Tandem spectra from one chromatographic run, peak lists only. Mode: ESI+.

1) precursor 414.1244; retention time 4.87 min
41.016 25, 41.954 25, 88.862 25, 92.013 25, 93.022 25, 103.889 25, 116.074 50, 122.037 25, 137.090 25, 138.063 25, 139.046 25, 147.081 25, 154.023 25, 155.086 25, 157.103 25, 173.112 25, 175.125 25, 181.229 50, 237.067 75, 255.093 50, 383.101 50, 401.271 100

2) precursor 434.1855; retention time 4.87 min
96.900 12, 116.070 59, 138.058 24, 204.036 35, 212.069 12, 226.938 12, 253.115 24, 262.108 12, 271.100 12, 288.052 12, 289.058 12, 301.089 24, 302.104 12, 303.124 12, 316.171 12, 319.111 100, 336.133 12, 340.226 12, 343.404 12, 354.088 12, 392.778 12, 401.879 12

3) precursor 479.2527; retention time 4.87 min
59.934 20, 63.013 20, 71.884 20, 74.058 20, 90.123 20, 116.074 100, 138.055 20, 160.043 40, 203.110 20, 221.120 40, 227.092 20, 237.147 20, 239.007 20, 248.069 40, 249.024 20, 253.117 20, 261.062 40, 264.198 20, 271.135 20, 319.114 40, 328.165 40, 364.109 80

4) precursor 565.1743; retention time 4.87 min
70.061 33, 112.089 33, 138.061 33, 160.039 33, 182.878 33, 196.144 33, 269.091 33, 275.106 33, 328.157 33, 335.113 100, 340.869 33, 345.663 33, 364.109 67, 384.152 33, 412.982 33, 422.114 33, 428.135 100, 439.107 33, 450.056 33, 462.136 33, 495.738 33, 505.119 33

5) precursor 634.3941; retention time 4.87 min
44.044 7, 83.977 7, 116.074 7, 135.861 7, 141.165 7, 160.041 7, 182.149 7, 324.190 7, 348.123 7, 404.071 7, 480.419 7, 489.070 7, 519.138 7, 522.843 7, 525.108 7, 547.311 13, 558.752 7, 560.145 7, 565.192 13, 574.168 13, 575.014 7, 634.389 100

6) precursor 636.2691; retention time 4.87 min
62.935 9, 134.984 9, 160.051 9, 201.112 9, 202.984 9, 284.953 9, 339.325 9, 351.132 9, 406.128 60, 416.809 9, 424.132 9, 434.349 9, 467.775 9, 472.178 9, 472.514 9, 482.720 9, 510.554 9, 516.151 9, 521.202 100, 531.996 9, 593.127 18, 634.403 27

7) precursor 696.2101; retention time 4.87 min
65.064 20, 122.893 20, 138.055 20, 160.041 40, 175.990 20, 285.062 20, 307.889 20, 348.937 20, 363.428 20, 405.290 20, 406.159 40, 432.739 20, 466.090 20, 521.202 100, 543.759 20, 551.105 20, 556.360 20, 559.174 20, 564.047 20, 576.130 20, 613.520 40, 686.389 40

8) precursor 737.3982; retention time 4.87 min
160.039 28, 187.855 9, 205.111 9, 210.878 9, 226.014 9, 235.781 9, 264.898 9, 311.810 9, 352.176 9, 359.154 9, 374.053 9, 387.147 9, 439.436 9, 508.438 9, 515.290 9, 519.887 9, 557.613 9, 559.164 9, 560.142 9, 566.128 9, 696.207 28, 737.396 100

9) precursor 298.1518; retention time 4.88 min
66.030 50, 70.069 50, 83.970 50, 98.983 50, 122.073 50, 123.978 50, 136.065 100, 138.028 50, 155.024 50, 156.037 50, 183.049 50, 193.938 43, 194.924 43, 195.083 100, 197.236 43, 198.985 50, 200.974 43, 201.880 43, 203.025 43, 239.076 50, 255.868 50, 256.977 50

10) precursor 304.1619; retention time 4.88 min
70.067 36, 84.047 4, 116.074 100, 130.055 13

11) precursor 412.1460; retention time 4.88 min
70.067 19, 116.074 100, 130.055 21, 160.044 7, 172.067 7

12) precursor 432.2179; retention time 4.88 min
42.910 17, 70.069 34, 74.051 17, 88.026 34, 116.074 100, 117.082 17, 129.076 17, 133.090 17, 138.060 34, 147.088 34, 152.047 17, 160.021 17, 181.825 17, 201.096 34, 221.071 17, 253.126 17, 257.141 17, 270.020 17, 286.012 17, 288.067 17, 299.165 34, 312.018 34

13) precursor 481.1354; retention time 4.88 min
70.065 9, 116.073 100

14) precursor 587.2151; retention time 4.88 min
116.076 100, 138.055 25, 185.044 25, 210.033 25, 282.108 25, 357.085 75, 371.042 21, 371.369 21, 371.952 21, 374.232 21, 385.263 21, 385.936 21, 386.442 21, 406.037 25, 422.111 50, 424.160 25, 426.703 50, 472.135 100, 488.095 25, 527.073 25, 545.133 25, 564.764 25

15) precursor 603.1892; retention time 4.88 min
104.947 14, 138.058 14, 160.037 14, 372.014 27, 395.766 12, 396.317 12, 402.034 12, 407.233 14, 415.069 14, 422.108 27, 428.030 27, 438.141 14, 442.186 14, 450.031 14, 461.039 14, 472.144 27, 487.995 14, 488.123 100, 516.116 14, 541.241 14, 543.192 27, 587.315 14

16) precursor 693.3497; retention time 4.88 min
129.072 18, 138.901 18, 195.240 18, 247.158 18, 257.967 18, 272.314 18, 331.695 18, 343.039 18, 372.114 18, 390.167 18, 405.154 18, 475.248 37, 485.227 18, 487.223 18, 488.119 18, 503.254 73, 506.120 18, 518.094 18, 530.910 18, 548.600 18, 604.285 37, 693.357 100

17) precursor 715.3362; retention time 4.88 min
111.872 50, 142.925 50, 153.971 50, 160.039 100, 233.061 50, 279.133 50, 456.413 43, 463.665 43, 485.084 50, 515.111 50, 523.215 50, 539.053 43, 539.223 43, 540.173 43, 542.108 43, 542.301 43, 600.074 50, 608.815 50, 611.593 50, 657.624 50, 693.354 100, 712.014 50

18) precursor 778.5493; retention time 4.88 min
96.082 7, 116.074 100, 161.036 7, 183.957 7, 290.847 7, 324.893 7, 358.028 7, 478.523 7, 494.405 7, 547.688 7, 575.839 7, 591.167 14, 593.366 7, 603.159 7, 604.112 7, 632.076 7, 659.178 7, 663.475 21, 664.000 7, 667.950 7, 715.333 21, 721.050 7

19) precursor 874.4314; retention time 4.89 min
117.071 10, 210.933 10, 227.113 10, 337.956 10, 341.149 10, 356.214 10, 434.357 10, 511.592 10, 546.324 10, 594.314 10, 669.083 10, 714.630 10, 724.416 10, 759.169 10, 777.101 10, 778.246 10, 778.548 10, 792.982 10, 798.611 10, 814.147 10, 859.662 10, 874.423 100

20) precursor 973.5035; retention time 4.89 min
448.780 25, 462.924 25, 467.997 25, 534.420 25, 569.654 25, 617.194 25, 644.845 21, 648.143 21, 649.217 21, 652.049 21, 653.399 21, 655.276 21, 658.792 21, 660.279 21, 661.377 21, 667.630 21, 670.105 21, 671.102 21, 781.484 25, 874.431 100, 912.654 25, 933.662 25

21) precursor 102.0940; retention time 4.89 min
41.041 4, 42.036 9, 43.056 4, 46.995 7, 56.048 2, 57.028 2, 57.897 2, 58.066 100, 59.075 7, 74.010 2, 87.070 4, 102.093 2

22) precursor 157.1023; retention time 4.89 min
42.035 9, 70.067 100, 98.976 2, 116.071 5

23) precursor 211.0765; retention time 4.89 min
41.904 15, 56.965 18, 62.980 18, 70.068 100, 72.026 15, 73.046 15, 80.047 15, 80.872 15, 81.999 15, 88.868 15, 92.055 18, 96.065 18, 116.073 18, 128.142 15, 129.167 15, 130.970 15, 137.026 15, 138.089 15, 139.165 15, 151.050 36, 168.145 18, 194.079 18

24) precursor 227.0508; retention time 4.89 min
70.063 30, 79.057 15, 84.049 15, 84.995 15, 97.996 15, 103.007 30, 112.053 100, 113.006 15, 114.105 15, 120.049 15, 124.020 15, 126.024 15, 130.064 15, 135.069 30, 151.048 13, 154.055 13, 156.132 13, 156.865 13, 157.025 13, 174.795 15, 181.817 15, 183.044 15

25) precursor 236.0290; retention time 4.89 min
56.967 100, 57.072 40, 59.031 20, 70.041 20, 72.963 20, 89.037 20, 106.004 40, 131.052 40, 132.050 20, 136.010 80, 148.128 40, 148.883 17, 149.063 17, 152.005 40, 153.865 17, 154.021 20, 155.068 17, 156.805 17, 157.089 17, 158.020 17, 190.152 20, 209.887 20

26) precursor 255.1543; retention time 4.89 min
56.966 9, 70.067 63, 72.081 5, 72.962 9, 83.064 5, 84.960 5, 86.092 5, 93.043 5, 98.978 100, 105.999 5, 110.073 71, 112.992 5, 116.989 5, 123.979 5, 125.052 5, 126.988 5, 136.011 26, 154.020 45, 156.086 14, 168.037 18, 196.122 9, 214.044 28

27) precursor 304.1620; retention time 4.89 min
70.068 32, 84.046 3, 116.074 100, 130.053 14

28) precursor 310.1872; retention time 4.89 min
70.067 100, 81.046 7, 84.047 4, 98.061 19, 116.073 80, 122.076 63, 123.080 35, 126.060 19, 130.050 10, 136.013 5, 140.061 5, 141.056 5, 152.005 4, 154.023 14, 167.128 5, 170.067 71, 171.071 92, 188.078 39, 189.084 45, 195.120 5, 213.130 65, 269.091 37

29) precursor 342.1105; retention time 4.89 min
58.068 6, 70.069 18, 73.108 6, 96.995 6, 97.993 31, 103.075 6, 109.104 6, 122.073 18, 123.073 18, 124.011 18, 142.091 12, 152.079 12, 170.071 18, 171.070 24, 183.055 100, 188.080 12, 189.086 24, 213.135 18, 237.170 12, 269.091 18, 281.094 12, 283.176 18

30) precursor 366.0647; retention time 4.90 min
70.068 34, 116.076 100

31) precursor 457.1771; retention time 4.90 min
70.065 14, 116.082 27, 132.051 14, 183.053 41, 227.043 41, 281.094 27, 292.141 14, 298.116 100, 299.063 14, 305.163 12, 306.062 12, 307.046 12, 312.108 12, 312.227 12, 312.793 12, 313.211 12, 323.080 14, 342.105 77, 375.102 14, 387.329 14, 423.217 14, 457.179 99

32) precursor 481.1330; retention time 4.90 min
70.067 9, 116.076 100

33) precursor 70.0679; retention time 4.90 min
41.041 5, 42.038 2, 43.054 12, 44.050 1, 53.040 2, 68.051 15, 70.068 100

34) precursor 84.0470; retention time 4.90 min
41.041 28, 41.918 12, 42.036 100, 43.018 57, 44.982 12, 45.981 12, 46.985 12, 53.015 14, 54.035 12, 56.051 71, 56.981 12, 61.037 12, 61.898 14, 65.987 12, 68.053 28, 69.061 12, 70.068 95, 71.914 12, 80.007 12, 81.875 12, 82.082 12

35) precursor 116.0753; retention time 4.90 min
70.068 100

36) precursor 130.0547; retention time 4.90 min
70.068 100

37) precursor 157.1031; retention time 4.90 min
42.034 13, 70.067 100, 116.074 4

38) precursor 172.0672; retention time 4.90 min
41.040 40, 50.995 20, 52.952 17, 55.030 17, 56.050 17, 58.079 17, 60.041 20, 60.993 20, 62.916 17, 65.039 40, 68.052 20, 69.028 17, 70.068 100, 71.046 17, 72.939 17, 83.064 20, 84.046 100, 107.055 40, 116.076 20, 126.074 20, 141.046 40, 154.047 20

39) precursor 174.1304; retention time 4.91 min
41.042 4, 43.019 30, 45.034 16, 45.927 4, 46.065 98, 54.034 4, 56.038 4, 57.048 4, 58.066 4, 58.994 12, 70.067 39, 71.062 97, 83.061 12, 85.088 8, 86.062 20, 87.047 100, 88.092 8, 97.075 8, 101.019 61, 128.033 12, 147.032 12, 174.134 8

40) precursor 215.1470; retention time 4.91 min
55.055 2, 58.066 7, 60.084 7, 68.054 2, 70.067 10, 71.064 5, 72.082 100, 78.043 2, 84.080 2, 86.061 2, 87.045 2, 98.061 10, 98.977 20, 100.079 5, 112.080 5, 112.925 5, 114.061 2, 116.080 2, 128.079 2, 137.013 5, 154.942 5, 215.150 20

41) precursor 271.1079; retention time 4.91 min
49.900 10, 56.966 21, 70.068 21, 72.084 31, 72.963 10, 80.056 10, 84.960 10, 86.994 10, 88.096 10, 98.977 42, 123.056 10, 124.079 10, 126.031 10, 134.064 21, 136.021 10, 152.077 100, 154.021 31, 156.037 31, 176.104 31, 215.148 21, 219.086 21, 271.107 21

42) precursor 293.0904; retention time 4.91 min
53.985 33, 56.966 33, 70.067 33, 98.100 33, 116.074 33, 134.914 33, 142.948 33, 152.074 33, 170.054 100, 172.085 33, 175.128 33, 176.143 29, 178.212 29, 187.062 29, 188.057 29, 189.126 29, 190.881 29, 192.839 29, 192.964 29, 205.994 33, 247.131 33, 265.192 33

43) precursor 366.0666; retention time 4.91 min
70.065 62, 104.109 4, 116.074 100, 117.059 6, 172.121 4, 184.081 8

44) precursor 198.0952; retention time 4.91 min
83.065 10, 93.046 6, 95.066 6, 98.980 12, 110.076 100, 156.083 8

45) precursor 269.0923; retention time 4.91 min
56.964 6, 70.064 24, 72.965 12, 83.060 12, 86.062 6, 93.044 6, 95.062 18, 98.977 24, 105.996 6, 110.073 100, 110.879 6, 111.873 6, 115.967 6, 122.068 6, 124.092 6, 136.013 32, 152.006 12, 154.023 30, 156.079 24, 170.020 12, 251.081 12, 269.095 18

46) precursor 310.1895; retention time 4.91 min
70.067 100, 81.049 6, 86.099 5, 98.060 12, 104.108 5, 116.074 33, 122.073 53, 123.078 47, 126.058 18, 136.011 5, 140.053 6, 154.023 13, 167.124 5, 170.071 63, 171.073 88, 180.072 8, 184.081 10, 188.080 42, 189.084 39, 213.132 84, 223.082 5, 269.086 13

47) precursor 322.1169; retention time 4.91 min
57.035 9, 60.080 9, 70.069 28, 72.083 9, 86.097 19, 101.876 9, 102.056 9, 103.059 9, 104.109 37, 116.074 19, 117.062 19, 118.087 9, 121.905 9, 122.079 9, 146.987 100, 154.025 19, 170.067 47, 171.073 37, 175.126 19, 189.076 28, 213.132 28, 263.043 73

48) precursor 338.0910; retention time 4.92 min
70.064 27, 86.097 13, 101.062 27, 104.111 100, 116.074 13, 117.909 13, 130.053 27, 140.095 13, 142.992 13, 203.145 11, 204.146 11, 204.819 11, 206.765 11, 208.799 11, 214.962 13, 220.038 13, 235.026 13, 236.949 13, 247.991 13, 257.128 13, 278.928 13, 297.034 13

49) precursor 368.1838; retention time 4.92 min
72.085 15, 98.028 15, 116.080 15, 118.090 31, 131.838 15, 138.043 15, 204.988 15, 207.113 15, 223.993 31, 226.766 15, 232.857 13, 233.082 15, 235.107 31, 236.106 15, 253.105 100, 266.925 15, 271.107 15, 285.992 15, 290.310 15, 295.061 31, 307.745 15, 351.255 15

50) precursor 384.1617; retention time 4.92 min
70.068 8, 97.027 4, 116.072 11, 136.009 4, 150.053 4, 152.005 4, 154.027 19, 155.035 4, 160.005 4, 172.030 8, 218.234 4, 226.055 4, 228.932 4, 241.093 4, 243.036 3, 243.299 3, 251.072 11, 253.114 4, 268.268 8, 269.092 100, 287.101 11, 327.019 4

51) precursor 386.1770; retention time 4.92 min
103.101 17, 116.080 17, 139.050 17, 141.937 17, 143.056 33, 154.016 33, 158.077 17, 165.063 17, 178.090 17, 179.035 17, 183.167 17, 220.854 17, 223.082 17, 255.124 17, 269.097 100, 271.116 83, 274.936 17, 287.099 17, 289.117 33, 326.054 33, 327.670 17, 335.210 17

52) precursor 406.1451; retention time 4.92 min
78.978 7, 86.100 7, 94.996 7, 116.071 7, 120.079 7, 179.904 7, 194.010 7, 217.046 7, 231.093 7, 251.108 6, 251.275 6, 252.187 6, 254.132 6, 258.021 6, 261.843 6, 269.092 14, 271.113 7, 289.066 7, 290.775 7, 291.077 100, 309.095 14, 388.170 7

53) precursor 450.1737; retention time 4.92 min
98.987 7, 104.111 7, 105.993 7, 116.077 7, 163.007 14, 176.012 7, 210.957 7, 220.027 14, 220.822 7, 251.959 14, 269.092 7, 274.952 6, 275.092 7, 275.850 6, 279.828 6, 283.273 6, 284.007 6, 284.850 6, 291.075 14, 300.988 7, 335.104 100, 423.092 7

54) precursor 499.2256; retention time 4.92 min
40.032 12, 55.965 12, 60.046 12, 66.975 12, 136.077 100, 145.053 12, 151.197 23, 169.066 12, 188.070 12, 189.888 12, 195.096 12, 203.069 12, 205.095 12, 213.101 23, 215.135 12, 223.111 35, 251.108 23, 269.088 46, 330.168 23, 335.099 23, 338.142 23, 384.157 23

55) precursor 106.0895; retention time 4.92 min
41.040 20, 42.036 100, 43.017 17, 44.051 60, 44.911 17, 45.037 100, 48.063 17, 49.902 17, 51.025 17, 53.954 17, 55.045 17, 57.070 20, 57.915 17, 58.071 17, 58.899 17, 60.070 20, 62.064 17, 62.968 17, 68.046 17, 70.068 80, 76.913 17, 77.042 17

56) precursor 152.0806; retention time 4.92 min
45.034 16, 46.973 8, 53.042 7, 56.051 100, 56.935 7, 57.044 8, 58.996 8, 61.014 16, 61.965 7, 63.009 53, 65.039 7, 66.068 7, 67.059 7, 67.985 7, 74.060 8, 77.038 8, 80.046 8, 104.050 8, 106.068 41, 107.078 33, 134.060 33, 152.077 8

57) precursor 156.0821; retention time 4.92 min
43.017 8, 47.916 7, 50.928 7, 52.959 7, 54.038 7, 55.043 7, 56.051 15, 56.967 15, 66.038 15, 68.053 8, 69.028 8, 72.082 8, 81.054 8, 82.056 15, 83.060 100, 85.043 8, 93.046 30, 95.061 23, 109.867 8, 110.076 90, 111.039 8, 118.866 8

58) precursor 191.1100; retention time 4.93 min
56.056 20, 57.038 20, 58.066 20, 71.961 17, 74.063 100, 74.941 17, 75.957 17, 76.967 17, 77.965 17, 83.067 20, 93.050 20, 100.043 40, 110.070 40, 111.894 17, 118.086 20, 122.934 17, 123.097 17, 125.104 17, 125.845 17, 132.082 40, 148.117 80, 151.020 20

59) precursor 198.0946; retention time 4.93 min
83.061 10, 93.047 7, 95.061 6, 98.976 6, 110.074 100, 152.086 3, 156.081 5

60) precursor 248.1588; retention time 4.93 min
50.000 3, 56.972 3, 58.068 3, 59.051 9, 60.087 3, 70.067 6, 82.000 9, 83.060 6, 85.031 40, 87.047 3, 91.939 3, 93.997 3, 95.059 9, 98.982 6, 103.046 6, 103.927 3, 110.073 100, 116.075 3, 116.993 3, 127.989 3, 129.069 3, 133.962 6

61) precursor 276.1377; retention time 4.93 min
44.049 33, 53.040 33, 56.047 33, 60.043 67, 67.059 67, 69.071 33, 71.053 33, 74.007 33, 77.871 33, 85.038 67, 86.003 67, 86.992 33, 89.087 33, 93.069 33, 95.090 33, 97.014 33, 98.976 67, 107.094 67, 109.103 33, 110.070 33, 132.012 67, 154.126 100

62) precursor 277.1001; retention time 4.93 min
59.975 33, 68.017 33, 76.025 67, 85.012 33, 98.977 100, 103.095 33, 110.967 33, 116.066 33, 116.850 33, 132.012 33, 138.031 33, 149.024 33, 154.028 67, 156.021 33, 157.045 67, 160.898 33, 172.115 33, 176.143 33, 180.070 33, 189.062 33, 204.025 33, 213.112 33

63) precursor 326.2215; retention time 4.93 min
57.071 12, 59.049 12, 66.926 12, 70.068 100, 86.103 24, 98.032 12, 98.973 12, 116.075 12, 136.013 12, 170.062 24, 182.099 12, 183.163 12, 194.124 12, 203.125 12, 211.081 12, 213.130 60, 214.781 10, 215.791 10, 229.151 12, 266.019 12, 273.144 12, 285.123 24

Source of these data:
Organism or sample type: Homo sapiens
Acquired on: ABI Sciex 6600 TripleTOF
Sample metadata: strain: MCF-7; genotype: wild type; material: breast cancer cells; chromatography: Reversed phase; ACQUITY UPLC BEH Amide (100 x 2.1mm,1.7um)
Dataset: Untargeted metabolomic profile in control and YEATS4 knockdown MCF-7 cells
